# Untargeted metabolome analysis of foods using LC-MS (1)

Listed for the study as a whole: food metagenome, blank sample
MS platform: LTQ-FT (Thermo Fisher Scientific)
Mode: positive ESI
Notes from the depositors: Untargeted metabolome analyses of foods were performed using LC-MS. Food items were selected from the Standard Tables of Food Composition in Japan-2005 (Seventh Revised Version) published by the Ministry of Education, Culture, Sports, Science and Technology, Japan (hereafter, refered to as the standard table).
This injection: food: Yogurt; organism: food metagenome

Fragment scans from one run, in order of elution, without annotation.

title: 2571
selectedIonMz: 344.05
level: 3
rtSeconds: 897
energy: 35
peakList:
  - [335.0572, 0.257]
  - [325.9194, 1.000]
  - [324.4444, 0.175]

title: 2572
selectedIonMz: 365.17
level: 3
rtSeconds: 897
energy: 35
peakList:
  - [347.2345, 0.841]
  - [334.9776, 0.068]
  - [305.0240, 1.000]
  - [245.2679, 0.110]
  - [203.9599, 0.041]

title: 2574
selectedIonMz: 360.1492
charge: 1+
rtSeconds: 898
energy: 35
peakList:
  - [342.8654, 1.000]
  - [324.9376, 0.190]
  - [307.0022, 0.069]
  - [306.2364, 0.051]

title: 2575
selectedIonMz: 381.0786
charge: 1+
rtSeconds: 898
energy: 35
peakList:
  - [363.1357, 0.432]
  - [290.9156, 0.893]
  - [290.0450, 0.586]
  - [260.9981, 0.088]
  - [250.1870, 0.107]
  - [249.1246, 1.000]
  - [202.9369, 0.132]
  - [174.9240, 0.071]
  - [147.0856, 0.077]

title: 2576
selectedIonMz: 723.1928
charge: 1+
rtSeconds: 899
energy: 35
peakList:
  - [624.3869, 0.110]
  - [618.9759, 0.083]
  - [608.6436, 0.061]
  - [542.8803, 0.061]
  - [513.2385, 0.099]
  - [505.0965, 0.081]
  - [477.0275, 0.043]
  - [381.1476, 1.000]

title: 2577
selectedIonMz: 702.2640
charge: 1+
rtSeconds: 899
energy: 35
peakList:
  - [686.5865, 1.000]
  - [663.1061, 0.251]
  - [613.0749, 0.103]
  - [605.2255, 0.044]
  - [588.6329, 0.308]
  - [554.4778, 0.084]
  - [524.4328, 0.294]
  - [441.3461, 0.078]

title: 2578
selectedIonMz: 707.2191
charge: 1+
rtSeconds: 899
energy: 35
peakList:
  - [366.2195, 0.392]
  - [365.1509, 1.000]

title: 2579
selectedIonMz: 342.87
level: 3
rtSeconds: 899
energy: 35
peakList:
  - [325.0245, 1.000]
  - [284.1645, 0.139]

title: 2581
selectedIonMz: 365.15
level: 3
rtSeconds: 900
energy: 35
peakList:
  - [347.2851, 1.000]
  - [305.2660, 0.917]
  - [245.1456, 0.044]
  - [202.9104, 0.188]

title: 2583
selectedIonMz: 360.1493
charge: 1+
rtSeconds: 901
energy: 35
peakList:
  - [342.8588, 1.000]
  - [324.8684, 0.214]

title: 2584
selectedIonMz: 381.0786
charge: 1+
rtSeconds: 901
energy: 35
peakList:
  - [371.7722, 0.597]
  - [363.2202, 1.000]
  - [248.9683, 0.454]

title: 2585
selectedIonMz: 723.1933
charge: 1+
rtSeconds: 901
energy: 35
peakList:
  - [712.1651, 0.052]
  - [685.4623, 0.041]
  - [650.7339, 0.124]
  - [641.6174, 0.050]
  - [625.3863, 0.070]
  - [624.0939, 0.043]
  - [615.0652, 0.044]
  - [602.7940, 0.058]
  - [522.6680, 0.075]
  - [463.3580, 0.076]
  - [381.0547, 1.000]
